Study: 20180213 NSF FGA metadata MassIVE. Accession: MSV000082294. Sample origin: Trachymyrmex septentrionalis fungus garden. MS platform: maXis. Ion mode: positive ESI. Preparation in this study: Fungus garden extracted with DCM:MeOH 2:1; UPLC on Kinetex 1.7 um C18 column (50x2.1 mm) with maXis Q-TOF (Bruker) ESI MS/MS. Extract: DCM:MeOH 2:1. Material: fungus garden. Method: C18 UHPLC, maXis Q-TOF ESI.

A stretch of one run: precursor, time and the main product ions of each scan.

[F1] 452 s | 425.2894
ion 425.285: 100
ion 399.386: 10
ion 378.305: 9
ion 363.168: 9
ion 359.298: 15
ion 343.209: 9
ion 315.226: 9
ion 283.231: 12
ion 281.164: 14
ion 270.227: 10
ion 269.195: 10
ion 241.161: 12
ion 227.176: 12
ion 227.147: 15
ion 221.201: 9
ion 218.167: 12
ion 215.177: 14
ion 211.149: 12
ion 211.112: 11
ion 202.173: 12
ion 201.174: 10
ion 199.146: 9
ion 184.071: 8
ion 183.073: 10
ion 181.155: 8
ion 181.120: 10
ion 179.069: 9
ion 173.015: 9
ion 167.997: 9
ion 149.131: 11
ion 144.093: 13
ion 138.140: 10
ion 125.059: 9
ion 121.099: 20
ion 119.086: 13
ion 110.106: 11

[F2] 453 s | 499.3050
ion 499.304: 100
ion 497.355: 12
ion 445.285: 7
ion 418.244: 6
ion 407.237: 6
ion 404.426: 5
ion 393.320: 5
ion 325.235: 4
ion 311.211: 4
ion 301.210: 5
ion 291.105: 8
ion 244.136: 4
ion 237.134: 4
ion 236.129: 25
ion 234.112: 4
ion 209.140: 8
ion 208.148: 4
ion 203.101: 9
ion 191.106: 7
ion 189.164: 8
ion 181.115: 22
ion 180.088: 4
ion 169.132: 5
ion 168.068: 4
ion 166.081: 6
ion 165.089: 38
ion 163.112: 4
ion 156.001: 5
ion 150.071: 7
ion 142.091: 5
ion 135.123: 6
ion 126.111: 6
ion 121.105: 7
ion 115.021: 7
ion 111.045: 5
ion 109.098: 6

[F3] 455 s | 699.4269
ion 699.424: 100
ion 661.280: 4
ion 660.287: 25
ion 659.280: 68
ion 638.303: 4
ion 637.300: 5
ion 599.494: 4
ion 591.327: 4
ion 581.236: 7
ion 576.499: 4
ion 575.495: 4
ion 547.897: 4
ion 525.181: 7
ion 499.322: 5
ion 498.307: 4
ion 497.302: 25
ion 491.345: 4
ion 484.281: 5
ion 483.302: 6
ion 482.282: 5
ion 481.269: 26
ion 395.245: 4
ion 395.054: 4
ion 394.092: 5
ion 362.212: 4
ion 326.107: 4
ion 291.203: 4
ion 245.226: 4
ion 243.156: 4
ion 241.141: 7
ion 225.110: 7
ion 208.109: 3
ion 161.128: 6
ion 145.102: 3
ion 109.103: 5
ion 107.085: 4

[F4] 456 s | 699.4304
ion 699.431: 26
ion 697.441: 4
ion 665.248: 3
ion 661.275: 5
ion 660.290: 29
ion 659.287: 100
ion 638.292: 10
ion 637.308: 4
ion 582.249: 9
ion 581.238: 17
ion 578.460: 3
ion 562.480: 3
ion 561.476: 5
ion 527.208: 3
ion 526.173: 5
ion 525.187: 5
ion 497.318: 6
ion 482.284: 3
ion 481.271: 11
ion 394.086: 3
ion 339.039: 4
ion 337.263: 3
ion 337.015: 3
ion 334.134: 3
ion 241.185: 3
ion 241.137: 3
ion 225.127: 3
ion 209.132: 3
ion 184.076: 6
ion 183.063: 3
ion 157.108: 3
ion 121.106: 3
ion 118.062: 3
ion 110.061: 4
ion 109.061: 3
ion 95.088: 3

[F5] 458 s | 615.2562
ion 613.418: 14
ion 613.366: 7
ion 612.915: 17
ion 612.412: 26
ion 574.778: 6
ion 574.224: 6
ion 558.754: 7
ion 548.251: 5
ion 541.241: 13
ion 540.258: 19
ion 540.180: 9
ion 539.244: 100
ion 537.353: 6
ion 534.237: 7
ion 494.385: 6
ion 492.227: 7
ion 431.362: 6
ion 301.149: 7
ion 297.112: 6
ion 280.155: 12
ion 279.223: 8
ion 273.184: 5
ion 255.203: 8
ion 252.122: 5
ion 249.181: 5
ion 230.204: 6
ion 228.092: 8
ion 225.055: 6
ion 211.108: 7
ion 210.077: 7
ion 209.189: 6
ion 201.166: 6
ion 162.090: 8
ion 156.095: 5
ion 141.089: 5
ion 130.076: 5

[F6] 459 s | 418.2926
ion 418.294: 100
ion 416.224: 3
ion 411.380: 2
ion 385.275: 5
ion 346.831: 4
ion 345.257: 3
ion 325.068: 4
ion 320.937: 8
ion 311.938: 5
ion 309.203: 5
ion 306.170: 23
ion 304.157: 5
ion 300.105: 5
ion 287.145: 5
ion 278.078: 5
ion 234.113: 6
ion 231.180: 4
ion 215.079: 8
ion 209.119: 6
ion 195.119: 4
ion 194.093: 5
ion 191.102: 4
ion 179.046: 5
ion 152.186: 6
ion 104.054: 6
ion 98.104: 5

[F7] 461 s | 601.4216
ion 599.330: 36
ion 563.379: 44
ion 558.029: 70
ion 545.397: 40
ion 543.373: 62
ion 506.350: 55
ion 505.342: 50
ion 503.315: 53
ion 491.277: 32
ion 447.292: 96
ion 445.271: 43
ion 439.319: 37
ion 426.230: 41
ion 424.292: 40
ion 409.270: 74
ion 389.259: 56
ion 353.158: 46
ion 335.189: 46
ion 333.140: 37
ion 325.166: 32
ion 313.209: 66
ion 299.167: 35
ion 259.248: 35
ion 256.163: 37
ion 247.139: 44
ion 237.108: 32
ion 233.172: 54
ion 223.031: 31
ion 211.131: 59
ion 194.093: 37
ion 193.085: 59
ion 181.047: 32
ion 175.135: 40
ion 161.143: 50
ion 117.095: 100
ion 117.079: 46

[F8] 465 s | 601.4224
ion 599.404: 16
ion 563.366: 35
ion 546.427: 14
ion 544.393: 33
ion 543.380: 100
ion 538.301: 16
ion 522.396: 22
ion 521.406: 22
ion 505.357: 17
ion 449.302: 15
ion 448.328: 15
ion 448.288: 19
ion 447.289: 31
ion 438.489: 19
ion 427.159: 19
ion 409.263: 19
ion 389.257: 51
ion 368.669: 16
ion 359.149: 22
ion 331.208: 26
ion 327.154: 17
ion 325.143: 23
ion 323.176: 18
ion 313.286: 21
ion 308.184: 15
ion 298.188: 16
ion 269.153: 14
ion 263.126: 14
ion 258.182: 18
ion 245.216: 14
ion 234.126: 14
ion 216.075: 14
ion 175.121: 14
ion 174.073: 18
ion 117.092: 38
ion 97.074: 19

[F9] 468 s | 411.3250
ion 411.328: 5
ion 394.318: 8
ion 393.310: 20
ion 283.216: 4
ion 268.909: 4
ion 241.156: 6
ion 227.144: 5
ion 225.131: 5
ion 217.134: 5
ion 213.128: 8
ion 209.983: 5
ion 201.130: 4
ion 192.110: 12
ion 191.107: 100
ion 190.166: 5
ion 188.119: 5
ion 187.109: 7
ion 181.116: 4
ion 176.113: 9
ion 175.153: 4
ion 175.115: 16
ion 174.101: 8
ion 173.136: 5
ion 173.097: 70
ion 167.066: 8
ion 161.097: 5
ion 159.112: 6
ion 159.081: 4
ion 150.145: 5
ion 147.116: 4
ion 140.070: 5
ion 135.118: 7
ion 130.076: 5
ion 123.080: 5
ion 117.076: 4
ion 111.077: 5

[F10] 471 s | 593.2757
ion 593.279: 100
ion 591.359: 30
ion 591.257: 21
ion 590.558: 8
ion 590.437: 7
ion 590.396: 5
ion 577.536: 6
ion 544.421: 5
ion 534.259: 14
ion 533.255: 58
ion 531.329: 8
ion 531.251: 5
ion 506.268: 5
ion 499.247: 5
ion 483.288: 5
ion 480.231: 7
ion 460.256: 5
ion 448.276: 5
ion 447.213: 5
ion 381.281: 5
ion 369.269: 5
ion 306.141: 5
ion 292.200: 5
ion 286.142: 5
ion 285.229: 5
ion 281.137: 11
ion 263.128: 9
ion 241.146: 5
ion 236.134: 11
ion 235.136: 19
ion 226.186: 5
ion 219.103: 5
ion 218.091: 5
ion 183.087: 6
ion 168.099: 5
ion 97.108: 8

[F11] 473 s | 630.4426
ion 628.427: 23
ion 624.449: 19
ion 621.433: 17
ion 611.543: 15
ion 563.381: 16
ion 561.358: 16
ion 518.304: 19
ion 506.347: 15
ion 505.335: 35
ion 485.365: 21
ion 465.306: 16
ion 448.284: 27
ion 447.296: 100
ion 431.384: 15
ion 429.280: 19
ion 389.252: 25
ion 380.301: 14
ion 373.184: 26
ion 371.256: 17
ion 351.194: 15
ion 332.218: 17
ion 331.200: 26
ion 313.206: 18
ion 308.147: 21
ion 307.125: 16
ion 233.182: 29
ion 220.181: 16
ion 219.072: 16
ion 215.187: 18
ion 205.192: 19
ion 193.141: 18
ion 175.135: 20
ion 157.125: 15
ion 155.092: 19
ion 130.043: 18
ion 117.095: 76

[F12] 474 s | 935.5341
ion 935.534: 100
ion 932.588: 6
ion 932.518: 7
ion 686.431: 5
ion 671.507: 6
ion 605.345: 6
ion 557.264: 5
ion 549.321: 5
ion 529.350: 5
ion 521.327: 5
ion 515.330: 7
ion 511.366: 6
ion 502.324: 5
ion 496.311: 7
ion 467.343: 5
ion 457.270: 7
ion 443.328: 5
ion 419.143: 6
ion 403.263: 5
ion 393.228: 5
ion 346.214: 5
ion 323.095: 5
ion 322.128: 5
ion 308.229: 8
ion 289.135: 7
ion 277.175: 5
ion 259.116: 8
ion 253.222: 6
ion 249.186: 5
ion 221.156: 5
ion 193.091: 5
ion 184.068: 5
ion 163.151: 6
ion 157.088: 6
ion 151.115: 8
ion 150.139: 5

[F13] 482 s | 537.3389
ion 537.337: 100
ion 535.394: 19
ion 535.327: 24
ion 534.525: 12
ion 494.351: 14
ion 478.312: 25
ion 477.314: 88
ion 449.328: 12
ion 423.204: 19
ion 421.256: 13
ion 393.309: 23
ion 379.213: 12
ion 367.136: 17
ion 365.195: 31
ion 301.180: 12
ion 285.131: 22
ion 283.286: 17
ion 256.258: 36
ion 251.130: 15
ion 250.141: 16
ion 239.131: 11
ion 236.170: 24
ion 236.131: 12
ion 235.172: 18
ion 227.133: 12
ion 215.075: 14
ion 213.077: 88
ion 205.128: 14
ion 199.140: 16
ion 195.068: 40
ion 190.059: 15
ion 185.059: 21
ion 177.164: 20
ion 177.053: 34
ion 147.094: 17
ion 143.089: 19

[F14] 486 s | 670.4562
ion 670.447: 100
ion 668.562: 5
ion 667.449: 5
ion 622.025: 18
ion 579.410: 5
ion 576.452: 5
ion 575.681: 5
ion 575.492: 26
ion 563.381: 6
ion 549.368: 7
ion 447.292: 6
ion 426.326: 6
ion 420.170: 5
ion 412.365: 7
ion 390.405: 5
ion 379.288: 5
ion 375.118: 5
ion 329.228: 5
ion 320.223: 5
ion 319.261: 7
ion 317.213: 7
ion 313.280: 5
ion 309.315: 8
ion 265.251: 5
ion 251.181: 6
ion 233.177: 6
ion 225.160: 5
ion 219.177: 7
ion 215.170: 6
ion 211.148: 5
ion 209.130: 9
ion 193.159: 5
ion 168.112: 4
ion 167.143: 5
ion 147.119: 6
ion 101.074: 5

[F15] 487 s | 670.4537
ion 670.451: 100
ion 667.556: 5
ion 652.614: 5
ion 639.479: 5
ion 623.037: 6
ion 623.010: 5
ion 622.022: 17
ion 621.427: 6
ion 576.501: 6
ion 575.498: 18
ion 527.333: 6
ion 512.375: 5
ion 505.344: 11
ion 467.336: 6
ion 461.369: 5
ion 405.348: 7
ion 396.290: 6
ion 388.282: 6
ion 381.347: 5
ion 369.256: 5
ion 296.248: 5
ion 293.215: 5
ion 291.097: 6
ion 281.052: 6
ion 267.195: 7
ion 255.166: 5
ion 253.280: 5
ion 251.113: 7
ion 243.199: 5
ion 234.183: 6
ion 225.153: 6
ion 215.165: 6
ion 173.093: 5
ion 171.095: 5
ion 167.987: 5
ion 117.069: 6

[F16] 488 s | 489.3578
ion 451.314: 4
ion 425.335: 2
ion 412.364: 3
ion 410.342: 3
ion 283.158: 2
ion 253.205: 2
ion 243.140: 3
ion 237.176: 2
ion 203.180: 4
ion 199.150: 2
ion 199.112: 2
ion 189.160: 5
ion 177.169: 3
ion 148.048: 15
ion 147.045: 100
ion 146.960: 3
ion 135.119: 3
ion 133.113: 3
ion 132.090: 4
ion 119.047: 11
ion 95.088: 3

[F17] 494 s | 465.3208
ion 465.320: 100
ion 463.348: 7
ion 463.305: 46
ion 434.294: 4
ion 419.380: 7
ion 416.081: 7
ion 400.336: 13
ion 385.252: 6
ion 354.215: 5
ion 354.184: 11
ion 353.300: 7
ion 353.201: 11
ion 353.180: 7
ion 351.217: 7
ion 350.146: 9
ion 348.284: 10
ion 325.076: 8
ion 313.273: 7
ion 288.314: 13
ion 232.094: 12
ion 227.186: 13
ion 227.140: 8
ion 223.064: 7
ion 221.134: 8
ion 219.173: 7
ion 213.164: 12
ion 211.977: 10
ion 207.030: 8
ion 199.103: 6
ion 191.146: 11
ion 187.148: 19
ion 147.101: 9
ion 145.100: 7
ion 141.057: 25
ion 105.091: 16

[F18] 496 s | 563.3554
ion 563.360: 100
ion 561.380: 11
ion 547.407: 12
ion 528.330: 12
ion 517.413: 11
ion 505.367: 22
ion 504.333: 22
ion 503.340: 71
ion 453.249: 16
ion 452.259: 13
ion 394.313: 13
ion 392.753: 16
ion 391.220: 34
ion 379.213: 13
ion 356.353: 11
ion 344.985: 11
ion 311.234: 14
ion 310.317: 14
ion 251.126: 11
ion 240.129: 13
ion 236.108: 11
ion 221.154: 14
ion 208.104: 13
ion 198.083: 11
ion 197.075: 27
ion 193.125: 11
ion 191.141: 11
ion 169.085: 11
ion 153.092: 11
ion 147.082: 13
ion 138.100: 12
ion 137.136: 15
ion 123.079: 12
ion 110.089: 17
ion 95.126: 14
ion 95.086: 12

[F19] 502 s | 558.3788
ion 558.373: 100
ion 513.249: 7
ion 501.384: 9
ion 500.365: 92
ion 498.364: 21
ion 448.273: 17
ion 447.239: 7
ion 446.250: 71
ion 446.204: 7
ion 428.324: 7
ion 427.363: 7
ion 402.283: 13
ion 389.248: 15
ion 388.242: 30
ion 334.129: 46
ion 311.172: 7
ion 305.171: 24
ion 275.084: 7
ion 274.108: 13
ion 272.117: 7
ion 254.140: 29
ion 239.103: 8
ion 236.129: 15
ion 235.093: 7
ion 234.114: 14
ion 216.103: 25
ion 209.132: 11
ion 208.122: 10
ion 198.083: 10
ion 197.081: 18
ion 193.082: 8
ion 179.077: 9
ion 167.061: 7
ion 145.062: 7
ion 107.090: 8
ion 105.072: 8

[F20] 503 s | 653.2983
ion 653.293: 59
ion 651.426: 13
ion 650.426: 11
ion 623.300: 4
ion 622.279: 5
ion 621.271: 14
ion 596.286: 5
ion 595.283: 12
ion 594.276: 9
ion 593.279: 4
ion 591.405: 17
ion 590.404: 20
ion 581.262: 7
ion 580.267: 31
ion 579.260: 100
ion 569.423: 5
ion 561.238: 5
ion 536.269: 12
ion 535.278: 18
ion 504.259: 5
ion 503.247: 9
ion 480.253: 15
ion 478.293: 6
ion 466.227: 7
ion 465.236: 14
ion 396.281: 14
ion 324.180: 4
ion 284.147: 7
ion 277.211: 4
ion 274.138: 4
ion 266.141: 4
ion 265.297: 4
ion 244.129: 4
ion 209.124: 4
ion 194.090: 5
ion 175.151: 4

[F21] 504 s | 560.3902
ion 558.374: 21
ion 502.380: 10
ion 501.376: 29
ion 500.372: 100
ion 499.374: 6
ion 498.361: 8
ion 449.273: 6
ion 448.270: 44
ion 446.260: 5
ion 389.249: 12
ion 388.247: 50
ion 387.236: 7
ion 386.240: 5
ion 336.139: 10
ion 306.172: 7
ion 305.172: 24
ion 303.157: 12
ion 276.120: 17
ion 255.146: 6
ion 254.139: 43
ion 252.126: 9
ion 237.132: 14
ion 236.128: 42
ion 234.113: 11
ion 218.120: 12
ion 216.104: 10
ion 209.134: 4
ion 208.136: 25
ion 191.104: 5
ion 190.125: 19
ion 181.143: 4
ion 164.113: 5
ion 163.114: 12
ion 162.129: 8
ion 147.113: 5
ion 107.053: 6

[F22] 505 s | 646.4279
ion 646.427: 100
ion 644.424: 18
ion 587.422: 6
ion 587.379: 4
ion 586.410: 20
ion 584.379: 4
ion 534.312: 6
ion 526.377: 5
ion 510.408: 3
ion 475.296: 4
ion 474.281: 14
ion 414.267: 3
ion 389.193: 4
ion 333.121: 3
ion 321.281: 3
ion 315.270: 3
ion 302.136: 5
ion 299.165: 4
ion 298.161: 7
ion 280.156: 19
ion 264.148: 3
ion 263.161: 3
ion 262.145: 6
ion 255.176: 3
ion 244.136: 4
ion 242.130: 3
ion 234.151: 21
ion 231.048: 3
ion 218.160: 3
ion 216.141: 16
ion 209.113: 4
ion 207.145: 3
ion 201.092: 3
ion 188.140: 3
ion 173.062: 3
ion 149.072: 3

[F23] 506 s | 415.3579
ion 415.363: 100
ion 413.348: 15
ion 413.257: 47
ion 398.343: 14
ion 397.345: 27
ion 394.434: 22
ion 366.268: 15
ion 302.160: 16
ion 302.137: 12
ion 301.140: 22
ion 300.276: 13
ion 299.271: 19
ion 289.218: 13
ion 271.199: 17
ion 230.161: 11
ion 229.180: 11
ion 225.166: 16
ion 214.980: 14
ion 213.171: 19
ion 211.092: 12
ion 189.063: 12
ion 189.013: 42
ion 183.118: 14
ion 179.104: 24
ion 175.112: 38
ion 173.137: 12
ion 173.093: 11
ion 167.106: 16
ion 159.118: 28
ion 157.105: 13
ion 149.134: 20
ion 149.097: 12
ion 135.113: 31
ion 109.099: 13
ion 109.067: 29
ion 95.100: 17

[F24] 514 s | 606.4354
ion 606.436: 36
ion 547.270: 6
ion 494.309: 6
ion 435.297: 10
ion 434.294: 44
ion 427.305: 5
ion 382.185: 7
ion 364.184: 8
ion 337.192: 7
ion 336.178: 56
ion 323.176: 8
ion 322.168: 56
ion 304.151: 6
ion 295.172: 4
ion 294.172: 5
ion 277.162: 19
ion 276.159: 100
ion 259.157: 7
ion 258.147: 61
ion 246.120: 6
ion 236.138: 9
ion 235.132: 32
ion 230.150: 5
ion 218.123: 11
ion 217.125: 29
ion 204.103: 4
ion 194.127: 6
ion 190.125: 8
ion 189.132: 8
ion 179.149: 4
ion 177.089: 11
ion 161.094: 4
ion 149.095: 10
ion 147.119: 5
ion 145.107: 8
ion 103.059: 4

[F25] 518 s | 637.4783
ion 637.483: 42
ion 578.459: 32
ion 577.466: 33
ion 554.438: 14
ion 553.424: 46
ion 553.378: 14
ion 525.350: 21
ion 493.415: 20
ion 466.349: 15
ion 465.341: 67
ion 442.296: 14
ion 441.333: 16
ion 441.297: 36
ion 424.286: 25
ion 423.291: 76
ion 396.286: 18
ion 395.283: 27
ion 382.278: 34
ion 381.282: 100
ion 363.260: 33
ion 354.211: 14
ion 353.205: 70
ion 336.200: 18
ion 335.271: 29
ion 329.170: 28
ion 311.154: 43
ion 283.170: 19
ion 270.137: 21
ion 269.152: 87
ion 251.139: 79
ion 234.111: 14
ion 224.142: 19
ion 223.145: 71
ion 205.138: 19
ion 177.058: 50
ion 145.029: 21

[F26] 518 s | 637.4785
ion 637.476: 53
ion 578.459: 9
ion 577.453: 45
ion 554.413: 15
ion 553.413: 34
ion 525.352: 13
ion 465.332: 50
ion 442.291: 19
ion 441.288: 25
ion 424.290: 14
ion 423.284: 36
ion 413.234: 10
ion 395.292: 15
ion 395.244: 9
ion 382.278: 32
ion 381.275: 100
ion 363.263: 34
ion 353.213: 52
ion 335.269: 20
ion 312.172: 18
ion 311.161: 74
ion 307.197: 14
ion 270.158: 10
ion 270.133: 12
ion 269.149: 72
ion 265.150: 8
ion 251.139: 32
ion 234.111: 10
ion 224.145: 18
ion 223.144: 79
ion 206.114: 18
ion 205.136: 27
ion 178.140: 14
ion 177.055: 28
ion 139.113: 10
ion 125.092: 12

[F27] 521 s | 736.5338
ion 736.532: 100
ion 734.545: 4
ion 734.505: 3
ion 733.518: 3
ion 675.464: 3
ion 674.417: 3
ion 670.360: 3
ion 619.495: 3
ion 597.487: 3
ion 575.491: 3
ion 565.521: 3
ion 553.391: 3
ion 551.510: 3
ion 483.309: 3
ion 397.353: 3
ion 394.309: 3
ion 320.147: 4
ion 287.248: 4
ion 273.078: 3
ion 243.218: 3
ion 233.179: 3
ion 228.109: 2
ion 223.156: 3
ion 221.097: 3
ion 213.130: 3
ion 212.169: 3
ion 208.149: 3
ion 207.069: 3
ion 204.188: 3
ion 203.138: 6
ion 184.072: 10
ion 178.125: 3
ion 175.134: 4
ion 165.106: 3
ion 162.132: 3
ion 156.139: 3

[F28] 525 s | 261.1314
ion 261.131: 100
ion 259.104: 8
ion 220.161: 6
ion 184.097: 22
ion 163.158: 11
ion 143.079: 4

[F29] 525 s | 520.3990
ion 520.405: 34
ion 502.410: 2
ion 479.349: 2
ion 441.820: 2
ion 409.276: 9
ion 408.280: 17
ion 328.258: 2
ion 297.156: 3
ion 296.152: 31
ion 278.142: 26
ion 260.123: 4
ion 251.147: 12
ion 250.144: 100
ion 237.114: 3
ion 233.136: 3
ion 232.134: 18
ion 219.100: 3
ion 218.111: 2
ion 210.122: 3
ion 209.189: 2
ion 209.115: 7
ion 208.134: 5
ion 208.062: 3
ion 195.096: 3
ion 194.086: 3
ion 191.108: 37
ion 190.122: 10
ion 181.117: 3
ion 176.125: 2
ion 163.111: 11
ion 149.097: 21
ion 148.994: 2
ion 141.062: 3
ion 127.075: 3
ion 127.060: 3
ion 105.085: 3

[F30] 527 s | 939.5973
ion 939.590: 100
ion 936.611: 2
ion 881.600: 1
ion 797.513: 2
ion 732.445: 2
ion 724.429: 1
ion 677.367: 1
ion 676.347: 2
ion 645.433: 1
ion 637.455: 1
ion 581.233: 3
ion 578.143: 1
ion 545.440: 1
ion 529.303: 2
ion 528.310: 1
ion 527.307: 1
ion 486.261: 1
ion 471.235: 1
ion 468.171: 1
ion 459.259: 1
ion 457.329: 1
ion 430.374: 1
ion 416.172: 2
ion 415.177: 5
ion 414.249: 1
ion 407.204: 1
ion 331.194: 2
ion 247.161: 1
ion 235.167: 1
ion 225.156: 1
ion 219.178: 3
ion 209.079: 1
ion 193.092: 2
ion 179.060: 1
ion 161.132: 1
ion 155.146: 1

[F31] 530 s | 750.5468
ion 750.553: 100
ion 748.541: 2
ion 588.507: 2
ion 581.543: 1
ion 581.419: 1
ion 580.531: 2
ion 579.542: 1
ion 496.334: 1
ion 463.303: 1
ion 423.362: 1
ion 390.211: 1
ion 389.206: 1
ion 344.228: 2
ion 344.190: 1
ion 334.169: 5
ion 321.268: 2
ion 318.233: 2
ion 316.151: 2
ion 311.209: 1
ion 306.266: 1
ion 305.296: 1
ion 286.135: 1
ion 281.185: 1
ion 277.191: 1
ion 264.976: 1
ion 256.273: 1
ion 253.156: 1
ion 219.184: 1
ion 215.114: 1
ion 197.137: 1
ion 184.076: 3
ion 160.125: 1
ion 140.110: 1
ion 135.128: 2
ion 119.085: 1
ion 109.104: 1

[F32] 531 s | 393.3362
ion 337.117: 11
ion 300.287: 10
ion 282.198: 11
ion 281.204: 19
ion 259.200: 12
ion 253.192: 12
ion 225.167: 9
ion 211.130: 15
ion 207.134: 11
ion 198.125: 12
ion 197.123: 16
ion 197.107: 14
ion 192.146: 12
ion 186.099: 13
ion 184.107: 9
ion 183.107: 21
ion 180.121: 14
ion 175.147: 11
ion 171.110: 20
ion 169.071: 16
ion 159.121: 13
ion 155.088: 17
ion 149.134: 15
ion 149.029: 28
ion 145.122: 13
ion 145.098: 14
ion 141.056: 13
ion 131.072: 11
ion 128.045: 17
ion 127.041: 100
ion 123.129: 16
ion 117.076: 14
ion 115.039: 12
ion 110.035: 13
ion 109.031: 51
ion 107.088: 14

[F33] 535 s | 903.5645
ion 903.570: 85
ion 901.606: 16
ion 899.602: 8
ion 887.574: 9
ion 886.566: 16
ion 885.551: 21
ion 842.559: 7
ion 799.648: 6
ion 627.276: 7
ion 626.265: 44
ion 625.267: 100
ion 624.253: 15
ion 623.286: 8
ion 608.266: 10
ion 607.255: 15
ion 582.283: 7
ion 581.284: 10
ion 579.281: 8
ion 567.245: 15
ion 566.247: 19
ion 565.236: 14
ion 563.270: 7
ion 539.270: 19
ion 538.258: 35
ion 537.333: 7
ion 537.243: 30
ion 537.179: 8
ion 522.259: 10
ion 505.244: 6
ion 504.252: 14
ion 503.237: 23
ion 383.133: 6
ion 270.192: 7
ion 249.186: 8
ion 215.116: 6
ion 209.117: 9

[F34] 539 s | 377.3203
ion 375.179: 10
ion 308.238: 12
ion 307.235: 13
ion 255.213: 9
ion 254.202: 19
ion 253.199: 24
ion 252.190: 100
ion 251.181: 44
ion 237.167: 20
ion 227.174: 11
ion 226.168: 15
ion 225.165: 23
ion 212.153: 9
ion 211.155: 35
ion 210.140: 9
ion 199.149: 36
ion 198.137: 15
ion 196.125: 12
ion 195.121: 20
ion 187.146: 9
ion 186.139: 11
ion 183.118: 20
ion 181.108: 9
ion 165.026: 10
ion 157.103: 19
ion 155.087: 21
ion 149.130: 9
ion 143.088: 11
ion 142.081: 12
ion 133.104: 12
ion 131.089: 12
ion 129.079: 17
ion 128.063: 10
ion 111.066: 14
ion 109.099: 21
ion 95.088: 19

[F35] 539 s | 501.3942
ion 499.368: 3
ion 498.491: 3
ion 418.287: 4
ion 398.314: 2
ion 385.327: 3
ion 373.296: 4
ion 362.412: 3
ion 341.184: 3
ion 323.223: 5
ion 309.153: 2
ion 265.154: 3
ion 257.191: 3
ion 253.087: 4
ion 225.191: 5
ion 203.153: 4
ion 181.032: 4
ion 165.045: 5
ion 162.071: 4
ion 158.120: 5
ion 148.042: 5
ion 147.119: 4
ion 147.043: 100
ion 139.005: 3
ion 137.005: 5
ion 121.106: 6
ion 119.088: 5
ion 119.049: 15
ion 111.055: 5
ion 109.095: 4
ion 106.054: 4

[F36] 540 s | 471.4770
ion 423.417: 14
ion 373.375: 13
ion 361.218: 23
ion 360.221: 69
ion 345.114: 13
ion 343.212: 13
ion 342.203: 51
ion 333.235: 29
ion 332.223: 100
ion 315.210: 23
ion 314.223: 39
ion 286.183: 18
ion 263.269: 14
ion 243.173: 16
ion 240.149: 16
ion 220.098: 19
ion 220.059: 11
ion 215.112: 37
ion 203.107: 15
ion 202.089: 22
ion 194.195: 15
ion 185.082: 12
ion 157.053: 17
ion 150.139: 15
ion 149.128: 13
ion 148.111: 18
ion 147.063: 22
ion 147.044: 32
ion 143.085: 12
ion 142.078: 17
ion 139.115: 11
ion 137.134: 20
ion 123.113: 18
ion 111.119: 53
ion 109.100: 26
ion 95.103: 16

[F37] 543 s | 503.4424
ion 503.441: 100
ion 501.427: 7
ion 501.336: 2
ion 495.311: 1
ion 484.315: 1
ion 475.390: 1
ion 457.281: 1
ion 451.251: 1
ion 443.313: 1
ion 392.259: 2
ion 391.270: 6
ion 390.263: 11
ion 376.961: 1
ion 373.262: 5
ion 372.258: 5
ion 303.229: 2
ion 279.140: 1
ion 278.143: 2
ion 262.135: 1
ion 260.123: 3
ion 252.167: 2
ion 249.813: 1
ion 246.105: 2
ion 245.195: 1
ion 243.172: 2
ion 216.135: 2
ion 215.179: 3
ion 214.147: 1
ion 200.109: 2
ion 186.092: 1
ion 172.122: 1
ion 167.145: 2
ion 151.113: 2
ion 133.064: 2
ion 120.090: 2
ion 107.087: 2

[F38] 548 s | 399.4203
ion 397.343: 7
ion 397.302: 6
ion 380.310: 4
ion 289.109: 6
ion 264.174: 5
ion 249.109: 8
ion 230.014: 8
ion 201.957: 8
ion 197.953: 6
ion 189.119: 6
ion 168.980: 12
ion 161.135: 11
ion 159.119: 11
ion 147.120: 9
ion 139.161: 11
ion 135.118: 8
ion 111.119: 56
ion 98.105: 4
ion 97.103: 100

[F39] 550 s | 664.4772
ion 664.478: 100
ion 662.490: 15
ion 662.436: 7
ion 622.470: 6
ion 553.355: 9
ion 552.354: 53
ion 548.397: 9
ion 510.321: 9
ion 508.363: 9
ion 492.336: 9
ion 441.246: 7
ion 436.258: 10
ion 394.221: 7
ion 390.266: 20
ion 380.208: 16
ion 372.249: 6
ion 351.116: 8
ion 335.210: 8
ion 334.199: 14
ion 325.156: 6
ion 324.154: 12
ion 324.137: 14
ion 312.171: 6
ion 278.142: 9
ion 275.277: 6
ion 264.118: 6
ion 260.128: 10
ion 251.195: 6
ion 242.110: 6
ion 234.146: 22
ion 227.186: 10
ion 218.118: 6
ion 216.141: 8
ion 215.074: 8
ion 173.137: 6
ion 160.095: 6

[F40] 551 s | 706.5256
ion 614.387: 16
ion 595.401: 45
ion 594.392: 100
ion 483.280: 18
ion 482.331: 12
ion 482.280: 36
ion 436.282: 21
ion 425.318: 14
ion 418.249: 26
ion 411.363: 18
ion 405.214: 13
ion 395.151: 17
ion 370.150: 19
ion 352.144: 19
ion 334.122: 12
ion 326.153: 11
ion 316.118: 13
ion 306.130: 27
ion 303.154: 12
ion 288.126: 19
ion 273.143: 12
ion 247.170: 12
ion 244.147: 13
ion 227.140: 12
ion 215.141: 12
ion 209.082: 13
ion 207.167: 16
ion 206.156: 11
ion 205.193: 13
ion 195.147: 13
ion 177.087: 36
ion 147.121: 19
ion 141.043: 12
ion 127.111: 16
ion 120.967: 13
ion 95.090: 24
